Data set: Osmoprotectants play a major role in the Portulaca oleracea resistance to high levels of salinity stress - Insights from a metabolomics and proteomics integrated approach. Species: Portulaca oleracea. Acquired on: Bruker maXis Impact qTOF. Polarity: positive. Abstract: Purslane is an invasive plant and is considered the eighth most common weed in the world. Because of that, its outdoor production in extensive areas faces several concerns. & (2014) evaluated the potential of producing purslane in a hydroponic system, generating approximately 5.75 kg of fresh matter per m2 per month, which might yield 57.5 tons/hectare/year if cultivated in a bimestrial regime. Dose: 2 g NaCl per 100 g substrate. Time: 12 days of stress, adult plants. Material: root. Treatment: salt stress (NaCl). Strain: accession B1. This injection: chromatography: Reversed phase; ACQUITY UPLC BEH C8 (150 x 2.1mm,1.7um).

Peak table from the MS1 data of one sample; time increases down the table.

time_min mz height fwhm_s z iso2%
9.66 925.660 8.0e2 12 - -
9.66 406.329 7.6e2 3 - -
9.67 700.508 8.4e2 8 - -
9.69 817.261 8.8e2 6 - -
9.70 452.491 1.0e3 15 - -
9.70 777.895 9.2e2 8 - -
9.70 359.316 7.3e2 13 - -
9.71 894.318 1.1e3 8 - -
9.71 867.619 9.0e2 26 - -
9.72 354.285 7.2e2 8 - -
9.72 491.480 1.1e3 35 - -
9.72 306.894 1.0e3 29 - -
9.72 897.142 8.1e2 9 - -
9.72 662.146 7.7e2 8 - -
9.73 1013.226 7.9e2 22 - -
9.74 489.807 1.3e3 11 - -
9.74 933.006 7.8e2 5 - -
9.75 300.895 1.2e3 48 - -
9.75 778.231 1.1e3 23 - -
9.75 531.853 9.0e2 7 - -
9.75 513.842 8.7e2 9 - -
9.76 955.185 9.9e2 3 - -
9.76 299.874 8.6e2 4 - -
9.76 512.415 7.2e2 7 - -
9.77 308.193 7.9e2 18 - -
9.77 778.567 7.4e2 3 - -
9.77 739.202 1.3e3 4 - -
9.77 894.654 7.2e2 6 - -
9.78 315.156 8.8e2 13 - -
9.78 700.508 7.4e2 5 - -
9.79 817.260 9.2e2 5 - -
9.80 758.884 1.2e3 31 - -
9.80 984.205 8.2e2 5 - -
9.81 345.134 1.4e3 7 - -
9.81 453.785 9.6e2 13 - -
9.82 838.599 1.2e3 92 2 -
9.82 306.892 8.4e2 3 - -
9.82 681.160 8.3e2 9 - -
9.82 720.187 9.6e2 10 - -
9.82 359.316 7.2e2 4 - -
